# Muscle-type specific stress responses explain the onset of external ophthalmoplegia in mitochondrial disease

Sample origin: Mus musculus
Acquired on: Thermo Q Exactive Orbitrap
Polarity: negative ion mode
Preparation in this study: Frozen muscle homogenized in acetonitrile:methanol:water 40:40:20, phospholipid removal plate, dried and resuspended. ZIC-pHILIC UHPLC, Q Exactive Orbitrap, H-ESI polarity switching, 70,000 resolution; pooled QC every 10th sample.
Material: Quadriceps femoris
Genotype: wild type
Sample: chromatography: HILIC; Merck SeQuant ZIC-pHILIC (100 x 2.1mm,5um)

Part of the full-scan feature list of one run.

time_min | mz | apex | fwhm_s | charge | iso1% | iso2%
16.58 | 115.040 | 3.4e5 | 17 | - | - | -
16.66 | 163.061 | 2.9e5 | 10 | - | - | -
16.68 | 89.047 | 4.1e5 | 79 | - | - | -
16.76 | 60.998 | 1.9e6 | 29 | - | - | -
16.78 | 59.997 | 3.7e5 | 105 | - | - | -
16.78 | 143.108 | 2.8e5 | 26 | - | - | -
16.84 | 61.007 | 1.1e6 | 10 | - | - | -
16.90 | 112.052 | 1.6e6 | 6 | - | - | -
16.94 | 61.006 | 7.9e6 | 7 | - | - | -
16.94 | 59.014 | 3.0e6 | 11 | - | - | -
16.94 | 283.264 | 2.9e5 | 8 | - | - | -
16.98 | 60.980 | 6.3e6 | 8 | - | - | -
16.98 | 60.990 | 2.6e6 | 8 | - | - | -
16.98 | 121.030 | 5.8e5 | 30 | - | - | -
17.00 | 90.972 | 2.4e5 | 16 | - | - | -
17.08 | 59.014 | 2.6e6 | 7 | - | - | -
17.12 | 60.997 | 1.4e6 | 17 | - | - | -
17.14 | 85.030 | 2.7e5 | 11 | - | - | -
17.26 | 60.021 | 3.5e5 | 72 | - | - | -
17.26 | 101.025 | 2.9e5 | 17 | - | - | -
17.28 | 89.047 | 4.0e5 | 71 | - | - | -
17.28 | 62.013 | 3.9e5 | 20 | - | - | -
17.34 | 143.108 | 3.3e5 | 34 | - | - | -
17.46 | 89.048 | 2.9e5 | 8 | - | - | -
17.48 | 89.002 | 3.6e5 | 71 | - | - | -
17.50 | 91.668 | 2.2e5 | 13 | - | - | -
17.52 | 59.014 | 3.0e6 | 40 | - | - | -
17.54 | 85.030 | 2.8e5 | 10 | - | - | -
17.72 | 136.950 | 2.7e5 | 19 | - | - | -
17.74 | 194.947 | 3.0e5 | 28 | - | - | -
17.76 | 60.998 | 1.6e6 | 23 | - | - | -
17.78 | 61.006 | 7.3e6 | 6 | - | - | -
17.82 | 78.959 | 2.8e5 | 14 | - | - | -
17.88 | 143.108 | 2.5e5 | 7 | - | - | -
17.94 | 85.030 | 3.0e5 | 8 | - | - | -
17.96 | 114.056 | 2.2e5 | 5 | - | - | -
18.00 | 101.025 | 3.8e5 | 69 | - | - | -
18.00 | 136.950 | 3.7e5 | 22 | - | - | -
18.02 | 115.040 | 2.6e5 | 19 | - | - | -
18.04 | 74.994 | 6.7e5 | 145 | - | - | -
18.04 | 89.003 | 2.4e5 | 11 | - | - | -
18.06 | 59.014 | 3.1e6 | 17 | - | - | -
18.06 | 75.009 | 5.9e5 | 7 | - | - | -
18.06 | 59.985 | 4.3e5 | 22 | - | - | -
18.16 | 116.072 | 4.2e5 | 32 | - | - | -
18.16 | 90.972 | 2.9e5 | 34 | - | - | -
18.20 | 61.999 | 3.7e5 | 23 | - | - | -
18.24 | 80.965 | 4.9e5 | 114 | - | - | -
18.26 | 103.041 | 3.5e5 | 107 | - | - | -
18.28 | 101.061 | 3.7e5 | 114 | - | - | -
18.30 | 61.018 | 4.8e5 | 67 | - | - | -
18.32 | 60.943 | 7.9e5 | 10 | - | - | -
18.34 | 94.993 | 8.5e5 | 89 | - | - | -
18.40 | 60.980 | 8.3e6 | 7 | - | - | -
18.44 | 59.014 | 3.2e6 | 14 | - | - | -
18.44 | 237.124 | 2.8e5 | 22 | - | - | -
18.52 | 60.021 | 3.5e5 | 91 | - | - | -
18.52 | 136.950 | 2.5e5 | 13 | - | - | -
18.56 | 61.006 | 8.3e6 | 8 | - | - | -
18.56 | 60.990 | 2.7e6 | 7 | - | - | -
18.56 | 120.973 | 2.4e5 | 11 | - | - | -
18.58 | 60.981 | 6.2e6 | 10 | - | - | -
18.60 | 59.985 | 4.3e5 | 26 | - | - | -
18.64 | 101.025 | 3.7e5 | 28 | - | - | -
18.64 | 62.996 | 3.4e5 | 18 | - | - | -
18.66 | 85.030 | 2.5e5 | 14 | - | - | -
18.70 | 90.972 | 2.6e5 | 22 | - | - | -
18.72 | 112.052 | 1.6e6 | 90 | - | - | -
18.72 | 89.047 | 3.3e5 | 71 | - | - | -
18.80 | 136.950 | 2.8e5 | 11 | - | - | -
18.82 | 60.981 | 5.1e6 | 5 | - | - | -
18.86 | 74.025 | 2.5e5 | 8 | - | - | -
18.88 | 59.014 | 3.5e6 | 33 | - | - | -
18.90 | 116.072 | 4.6e5 | 59 | - | - | -
18.92 | 61.005 | 2.3e6 | 7 | - | - | -
19.06 | 60.980 | 7.3e6 | 13 | - | - | -
19.18 | 90.972 | 3.3e5 | 89 | - | - | -
19.26 | 78.959 | 2.5e5 | 11 | - | - | -
19.28 | 85.030 | 3.2e5 | 36 | - | - | -
19.32 | 59.985 | 3.7e5 | 47 | - | - | -
19.34 | 60.988 | 1.3e6 | 12 | - | - | -
19.38 | 120.973 | 3.1e5 | 61 | - | - | -
19.40 | 237.124 | 2.7e5 | 26 | - | - | -
19.44 | 60.008 | 3.4e5 | 11 | - | - | -
19.44 | 91.669 | 2.1e5 | 11 | - | - | -
19.46 | 78.959 | 2.8e5 | 11 | - | - | -
19.46 | 136.949 | 2.5e5 | 24 | - | - | -
19.54 | 84.009 | 1.1e6 | 122 | - | - | -
19.58 | 60.988 | 1.5e6 | 13 | - | - | -
19.58 | 101.061 | 3.6e5 | 30 | - | - | -
19.58 | 143.108 | 3.0e5 | 22 | - | - | -
19.60 | 94.993 | 1.1e6 | 92 | - | - | -
19.64 | 60.021 | 3.2e5 | 22 | - | - | -
19.68 | 103.041 | 3.8e5 | 49 | - | - | -
19.70 | 89.002 | 3.0e5 | 30 | - | - | -
19.70 | 62.013 | 2.8e5 | 17 | - | - | -
19.72 | 59.025 | 5.7e5 | 42 | - | - | -
19.74 | 89.047 | 3.4e5 | 24 | - | - | -
19.78 | 59.014 | 3.1e6 | 5 | - | - | -
19.78 | 115.077 | 1.9e5 | 11 | - | - | -
19.82 | 101.025 | 4.3e5 | 43 | - | - | -
19.84 | 60.008 | 3.0e5 | 11 | - | - | -
19.88 | 59.014 | 3.3e6 | 10 | - | - | -
19.90 | 60.021 | 3.4e5 | 24 | - | - | -
19.99 | 59.985 | 4.0e5 | 17 | - | - | -
19.99 | 237.125 | 2.8e5 | 23 | - | - | -
20.02 | 59.014 | 3.0e6 | 5 | - | - | -
20.02 | 101.061 | 2.9e5 | 30 | - | - | -
20.10 | 85.030 | 2.5e5 | 32 | - | - | -
20.14 | 59.014 | 3.5e6 | 36 | - | - | -
20.16 | 120.973 | 3.9e5 | 17 | - | - | -
20.20 | 73.030 | 2.4e5 | 11 | - | - | -
20.22 | 103.041 | 3.5e5 | 24 | - | - | -
20.22 | 71.014 | 2.4e5 | 11 | - | - | -
20.22 | 74.025 | 2.3e5 | 14 | - | - | -
20.28 | 61.005 | 7.3e6 | 7 | - | - | -
20.31 | 60.981 | 3.8e6 | 8 | - | - | -
20.31 | 89.047 | 3.3e5 | 49 | - | - | -
20.31 | 136.950 | 1.9e5 | 8 | - | - | -
20.35 | 89.002 | 3.7e5 | 60 | - | - | -
20.41 | 143.108 | 3.4e5 | 36 | - | - | -
20.53 | 60.988 | 2.5e6 | 6 | - | - | -
20.63 | 89.047 | 2.6e5 | 17 | - | - | -
20.65 | 91.668 | 2.1e5 | 16 | - | - | -
20.69 | 61.007 | 2.2e6 | 7 | - | - | -
20.69 | 112.052 | 2.2e6 | 36 | - | - | -
20.69 | 60.996 | 1.9e6 | 7 | - | - | -
20.71 | 91.022 | 6.7e5 | 79 | - | - | -
20.75 | 94.981 | 1.0e6 | 31 | - | - | -
20.77 | 101.025 | 2.9e5 | 19 | - | - | -
20.79 | 165.041 | 5.1e5 | 31 | - | - | -
20.79 | 135.971 | 3.8e5 | 10 | - | - | -
20.79 | 237.124 | 3.5e5 | 7 | - | - | -
20.83 | 143.108 | 4.2e5 | 16 | - | - | -
20.87 | 56.996 | 7.6e5 | 47 | - | - | -
20.87 | 59.997 | 5.3e5 | 63 | - | - | -
20.87 | 89.027 | 4.0e5 | 8 | - | - | -
20.91 | 112.052 | 1.8e6 | 88 | - | - | -
20.91 | 59.025 | 6.3e5 | 19 | - | - | -
20.91 | 94.993 | 4.1e5 | 42 | - | - | -
20.95 | 89.002 | 2.4e5 | 20 | - | - | -
20.99 | 60.988 | 1.7e6 | 13 | - | - | -
21.03 | 60.981 | 6.3e6 | 7 | - | - | -
21.07 | 101.025 | 3.2e5 | 13 | - | - | -
21.11 | 188.939 | 3.0e5 | 7 | - | - | -
21.13 | 59.014 | 3.9e6 | 17 | - | - | -
21.13 | 239.060 | 3.7e5 | 20 | - | - | -
21.15 | 60.981 | 5.4e6 | 6 | - | - | -
21.15 | 101.061 | 4.1e5 | 68 | - | - | -
21.17 | 60.998 | 2.2e6 | 14 | - | - | -
21.17 | 60.022 | 4.4e5 | 14 | - | - | -
21.21 | 60.981 | 6.7e6 | 8 | - | - | -
21.21 | 143.108 | 4.1e5 | 23 | - | - | -
21.23 | 60.988 | 2.1e6 | 8 | - | - | -
21.33 | 103.015 | 3.2e5 | 16 | - | - | -
21.35 | 85.030 | 2.9e5 | 8 | - | - | -
21.41 | 165.041 | 4.3e5 | 26 | - | - | -
21.43 | 91.668 | 2.3e5 | 13 | - | - | -
21.45 | 98.950 | 8.2e5 | 17 | - | - | -
21.47 | 135.945 | 9.8e5 | 54 | - | - | -
21.47 | 59.997 | 5.8e5 | 59 | - | - | -
21.51 | 59.014 | 3.6e6 | 16 | - | - | -
21.51 | 143.108 | 4.0e5 | 47 | - | - | -
21.57 | 239.059 | 2.6e5 | 10 | - | - | -
21.59 | 60.989 | 2.4e6 | 13 | - | - | -
21.63 | 61.006 | 6.4e6 | 7 | - | - | -
21.65 | 87.009 | 5.1e5 | 17 | - | - | -
21.65 | 103.015 | 3.2e5 | 47 | - | - | -
21.73 | 256.236 | 4.5e5 | 48 | - | - | -
21.85 | 130.087 | 3.9e5 | 39 | - | - | -
21.87 | 116.072 | 3.7e5 | 24 | - | - | -
21.89 | 60.010 | 2.0e6 | 12 | - | - | -
21.89 | 101.061 | 4.8e5 | 11 | - | - | -
21.96 | 94.981 | 1.3e6 | 111 | - | - | -
21.96 | 62.996 | 4.2e5 | 29 | - | - | -
21.99 | 56.996 | 9.1e5 | 43 | - | - | -
22.02 | 100.986 | 2.1e6 | 79 | - | - | -
22.02 | 59.025 | 3.5e5 | 12 | - | - | -
22.08 | 135.971 | 3.6e5 | 13 | - | - | -
22.08 | 137.941 | 2.5e5 | 13 | - | - | -
22.12 | 184.968 | 2.9e5 | 12 | - | - | -
22.14 | 85.030 | 3.9e5 | 36 | - | - | -
22.24 | 256.236 | 4.4e5 | 6 | - | - | -
22.26 | 61.006 | 8.6e6 | 7 | - | - | -
22.34 | 56.996 | 1.1e6 | 24 | - | - | -
22.38 | 60.981 | 8.6e6 | 10 | - | - | -
22.42 | 60.981 | 8.3e6 | 7 | - | - | -
22.48 | 143.108 | 3.9e5 | 46 | - | - | -
22.50 | 59.025 | 2.7e5 | 21 | - | - | -
22.62 | 60.022 | 4.6e5 | 22 | - | - | -
22.64 | 61.005 | 7.9e6 | 8 | - | - | -
22.64 | 101.025 | 2.3e5 | 8 | - | - | -
22.64 | 115.040 | 1.9e5 | 7 | - | - | -
22.66 | 56.996 | 1.1e6 | 16 | - | - | -
22.66 | 122.968 | 3.4e5 | 24 | - | - | -
22.76 | 60.009 | 8.3e5 | 12 | - | - | -
22.76 | 96.970 | 3.6e5 | 7 | - | - | -
22.80 | 59.014 | 3.1e6 | 34 | - | - | -
22.88 | 237.124 | 5.8e5 | 11 | - | - | -
22.90 | 85.030 | 4.9e5 | 83 | - | - | -
22.96 | 103.015 | 3.5e5 | 12 | - | - | -
23.18 | 59.014 | 3.2e6 | 22 | - | - | -
23.20 | 228.932 | 3.7e5 | 31 | - | - | -
23.22 | 61.006 | 6.0e6 | 5 | - | - | -
23.24 | 121.041 | 4.5e5 | 24 | - | - | -
23.32 | 227.202 | 2.5e5 | 12 | - | - | -
23.32 | 91.668 | 2.3e5 | 11 | - | - | -
23.36 | 56.996 | 1.4e6 | 35 | - | - | -
23.40 | 87.009 | 3.8e5 | 27 | - | - | -
23.46 | 60.988 | 1.8e6 | 7 | - | - | -
23.48 | 61.006 | 8.6e6 | 6 | - | - | -
23.48 | 400.868 | 4.4e5 | 6 | - | - | -
23.52 | 294.903 | 3.4e5 | 12 | - | - | -
23.54 | 59.014 | 3.3e6 | 18 | - | - | -
23.62 | 135.971 | 3.0e5 | 35 | - | - | -
23.66 | 75.009 | 2.7e5 | 8 | - | - | -
23.68 | 227.202 | 3.2e5 | 15 | - | - | -
23.70 | 116.072 | 3.2e5 | 27 | - | - | -
23.72 | 60.980 | 4.5e6 | 5 | - | - | -
23.82 | 60.988 | 1.6e6 | 6 | - | - | -
